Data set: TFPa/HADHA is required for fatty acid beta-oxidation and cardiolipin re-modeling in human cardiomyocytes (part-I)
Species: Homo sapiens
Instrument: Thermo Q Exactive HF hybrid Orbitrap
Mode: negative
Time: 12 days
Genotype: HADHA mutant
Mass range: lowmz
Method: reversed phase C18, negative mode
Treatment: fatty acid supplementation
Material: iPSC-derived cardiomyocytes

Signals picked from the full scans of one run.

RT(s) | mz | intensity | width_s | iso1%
1 | 132.867 | 1.5e6 | 2 | -
1 | 134.864 | 9.6e5 | 2 | -
1 | 136.862 | 3.6e5 | 2 | -
2 | 127.000 | 6.1e5 | 3 | -
2 | 125.899 | 4.0e5 | 4 | -
2 | 160.841 | 1.3e6 | 3 | -
2 | 162.838 | 1.2e6 | 3 | -
2 | 187.860 | 5.5e5 | 3 | -
2 | 189.857 | 3.3e5 | 3 | -
2 | 186.883 | 1.6e5 | 3 | -
2 | 208.930 | 1.5e5 | 14 | -
3 | 230.980 | 1.7e5 | 10 | -
4 | 255.822 | 4.4e5 | 8 | -
4 | 257.819 | 4.3e5 | 8 | -
4 | 492.109 | 1.4e5 | 6 | -
4 | 494.106 | 1.4e5 | 6 | -
4 | 100.932 | 7.7e5 | 3 | -
4 | 118.924 | 5.3e5 | 1 | -
4 | 115.920 | 4.9e5 | 7 | -
4 | 100.925 | 1.6e5 | 6 | -
4 | 201.906 | 1.4e5 | 8 | -
5 | 114.933 | 2.1e5 | 7 | -
5 | 135.901 | 2.0e5 | 8 | -
5 | 216.853 | 1.4e5 | 4 | -
5 | 177.844 | 1.4e5 | 9 | -
5 | 120.056 | 4.4e5 | 9 | -
5 | 144.922 | 2.6e5 | 4 | -
5 | 153.868 | 1.8e5 | 6 | -
6 | 136.891 | 6.7e5 | 5 | -
6 | 127.000 | 6.5e5 | 3 | -
6 | 118.923 | 6.5e5 | 4 | -
6 | 117.927 | 5.5e5 | 5 | 10
6 | 212.022 | 3.8e5 | 6 | -
6 | 135.894 | 2.7e5 | 5 | -
6 | 194.905 | 2.3e5 | 8 | -
6 | 197.807 | 2.3e5 | 9 | -
6 | 195.810 | 2.2e5 | 7 | -
6 | 159.938 | 1.5e5 | 5 | -
6 | 179.841 | 1.5e5 | 8 | -
6 | 150.889 | 1.4e5 | 5 | -
6 | 171.910 | 2.0e5 | 10 | -
7 | 144.915 | 2.6e5 | 9 | -
7 | 146.965 | 1.3e6 | 3 | -
7 | 259.816 | 1.8e5 | 7 | -
9 | 127.000 | 5.8e5 | 2 | -
11 | 116.933 | 5.9e5 | 9 | -
14 | 143.915 | 8.8e5 | 3 | -
14 | 118.040 | 4.8e5 | 2 | -
14 | 120.056 | 4.3e5 | 8 | -
15 | 212.016 | 6.1e5 | 6 | -
16 | 119.024 | 2.7e5 | 17 | -
16 | 212.093 | 1.9e5 | 4 | -
17 | 246.981 | 1.5e5 | 11 | -
18 | 212.056 | 1.7e5 | 13 | -
18 | 119.946 | 5.1e5 | 6 | -
18 | 130.040 | 4.3e5 | 11 | -
19 | 212.093 | 1.7e5 | 2 | -
20 | 143.915 | 9.8e5 | 5 | -
21 | 132.899 | 1.4e6 | 3 | -
21 | 151.519 | 1.2e6 | 2 | -
21 | 396.115 | 1.0e6 | 1 | -
21 | 307.112 | 7.8e5 | 1 | -
21 | 154.868 | 6.9e5 | 3 | -
21 | 175.024 | 6.6e5 | 2 | -
21 | 151.522 | 6.0e5 | 2 | -
21 | 152.871 | 5.8e5 | 2 | -
22 | 190.071 | 1.5e6 | 1 | -
22 | 252.881 | 1.5e6 | 2 | -
22 | 155.045 | 1.5e6 | 1 | -
22 | 145.013 | 1.2e6 | 2 | -
22 | 343.995 | 1.2e6 | 2 | -
22 | 231.062 | 1.2e6 | 2 | -
22 | 304.061 | 1.1e6 | 3 | -
22 | 211.001 | 1.0e6 | 1 | -
22 | 274.112 | 1.0e6 | 1 | -
22 | 137.891 | 9.4e5 | 3 | -
22 | 246.882 | 9.3e5 | 2 | -
22 | 145.050 | 9.1e5 | 2 | -
22 | 103.058 | 9.0e5 | 1 | -
22 | 158.938 | 8.4e5 | 2 | -
22 | 149.045 | 8.3e5 | 2 | -
22 | 201.076 | 7.4e5 | 3 | -
22 | 182.996 | 6.1e5 | 2 | -
22 | 132.867 | 6.0e5 | 2 | -
22 | 140.985 | 3.9e5 | 2 | -
22 | 173.045 | 3.7e5 | 1 | -
22 | 167.836 | 2.6e5 | 2 | -
22 | 152.001 | 1.5e6 | 3 | -
22 | 204.981 | 1.5e6 | 1 | -
22 | 178.050 | 1.3e6 | 2 | -
22 | 129.018 | 1.3e6 | 1 | -
22 | 539.139 | 8.4e5 | 2 | -
22 | 132.019 | 7.4e5 | 8 | -
22 | 124.990 | 4.5e5 | 1 | -
22 | 169.833 | 3.6e5 | 2 | -
22 | 390.159 | 1.3e6 | 2 | -
22 | 137.034 | 1.0e6 | 2 | -
22 | 347.076 | 6.4e5 | 1 | -
22 | 197.031 | 4.6e5 | 2 | -
22 | 139.006 | 3.6e5 | 3 | -
22 | 191.067 | 3.0e5 | 3 | -
23 | 219.033 | 1.4e6 | 2 | -
23 | 457.137 | 1.0e6 | 2 | -
23 | 301.112 | 5.9e5 | 2 | -
23 | 296.084 | 8.9e5 | 2 | -
23 | 212.129 | 7.6e5 | 3 | -
23 | 236.096 | 5.6e5 | 2 | -
23 | 489.166 | 4.9e5 | 2 | -
23 | 121.028 | 4.5e5 | 2 | -
23 | 213.017 | 4.3e5 | 3 | -
24 | 474.146 | 1.2e6 | 2 | -
24 | 146.081 | 1.1e6 | 2 | -
24 | 280.042 | 4.9e5 | 2 | -
24 | 101.023 | 1.3e6 | 2 | -
24 | 401.130 | 1.2e6 | 2 | -
24 | 341.109 | 1.1e6 | 1 | -
24 | 293.179 | 1.0e6 | 2 | -
24 | 124.006 | 7.4e5 | 1 | -
24 | 118.040 | 6.3e5 | 2 | -
24 | 258.056 | 5.6e5 | 2 | -
24 | 356.119 | 5.5e5 | 2 | -
24 | 120.056 | 2.3e5 | 2 | -
24 | 157.122 | 1.8e5 | 1 | -
24 | 154.061 | 1.3e6 | 1 | -
24 | 143.034 | 1.2e6 | 2 | -
24 | 377.273 | 1.0e6 | 3 | -
25 | 309.068 | 1.4e6 | 2 | -
25 | 150.055 | 1.2e6 | 4 | -
25 | 238.031 | 1.0e6 | 1 | -
25 | 134.046 | 7.0e5 | 3 | -
25 | 538.020 | 1.5e6 | 1 | -
25 | 236.015 | 1.3e6 | 2 | -
25 | 746.987 | 1.2e6 | 2 | -
25 | 799.001 | 7.8e5 | 1 | -
25 | 318.018 | 7.3e5 | 1 | -
25 | 523.001 | 7.1e5 | 2 | -
25 | 732.973 | 7.1e5 | 1 | -
25 | 217.003 | 7.0e5 | 1 | -
25 | 338.969 | 6.8e5 | 1 | -
25 | 474.074 | 3.2e5 | 3 | -
25 | 828.990 | 2.9e5 | 1 | -
25 | 285.086 | 2.9e5 | 2 | -
25 | 141.477 | 2.8e5 | 5 | -
25 | 348.008 | 6.6e5 | 2 | -
25 | 100.750 | 2.7e5 | 2 | -
26 | 716.998 | 1.3e6 | 2 | -
26 | 345.016 | 1.3e6 | 2 | -
26 | 404.958 | 1.2e6 | 3 | -
26 | 263.013 | 1.0e6 | 2 | -
26 | 486.962 | 9.9e5 | 2 | -
26 | 266.005 | 9.5e5 | 2 | -
26 | 360.990 | 9.5e5 | 2 | -
26 | 143.083 | 6.4e5 | 1 | -
26 | 538.975 | 5.7e5 | 4 | -
26 | 138.993 | 5.6e5 | 2 | -
26 | 333.111 | 5.4e5 | 3 | -
26 | 322.955 | 4.7e5 | 4 | -
26 | 228.064 | 4.5e5 | 3 | -
27 | 163.060 | 1.4e6 | 3 | -
27 | 414.213 | 7.2e5 | 2 | -
27 | 386.182 | 6.6e5 | 3 | -
27 | 374.969 | 6.3e5 | 5 | -
27 | 456.972 | 5.2e5 | 4 | -
27 | 250.070 | 5.1e5 | 2 | -
27 | 389.988 | 3.2e5 | 3 | -
27 | 502.976 | 2.5e5 | 3 | -
27 | 335.108 | 1.5e5 | 2 | -
27 | 224.978 | 7.5e5 | 2 | -
27 | 462.214 | 6.9e5 | 2 | -
27 | 259.097 | 5.8e5 | 3 | -
27 | 313.129 | 5.8e5 | 2 | -
27 | 149.060 | 4.3e5 | 2 | -
27 | 114.935 | 8.9e5 | 7 | -
28 | 166.050 | 5.5e5 | 4 | -
28 | 355.140 | 4.1e5 | 2 | -
28 | 365.139 | 3.7e5 | 2 | -
28 | 292.966 | 2.9e5 | 5 | -
28 | 163.033 | 1.4e6 | 2 | -
28 | 229.087 | 9.2e5 | 3 | -
28 | 116.933 | 5.1e5 | 6 | -
28 | 194.988 | 4.9e5 | 6 | -
29 | 138.019 | 7.5e5 | 2 | -
29 | 335.129 | 4.0e5 | 2 | -
29 | 119.024 | 3.8e5 | 12 | -
29 | 262.976 | 3.0e5 | 4 | -
29 | 123.044 | 2.6e5 | 3 | -
29 | 135.044 | 2.4e5 | 1 | -
29 | 293.176 | 2.2e5 | 3 | -
29 | 178.061 | 2.2e5 | 13 | -
29 | 164.046 | 5.1e5 | 10 | -
29 | 344.979 | 2.8e5 | 4 | -
29 | 531.188 | 1.8e5 | 2 | -
30 | 608.143 | 7.5e5 | 2 | -
30 | 233.966 | 5.0e5 | 2 | -
30 | 433.140 | 7.5e5 | 2 | -
30 | 118.040 | 5.9e5 | 8 | -
30 | 150.001 | 5.2e5 | 2 | -
30 | 232.975 | 3.7e5 | 7 | -
30 | 199.076 | 2.5e5 | 2 | -
30 | 504.151 | 2.4e5 | 2 | -
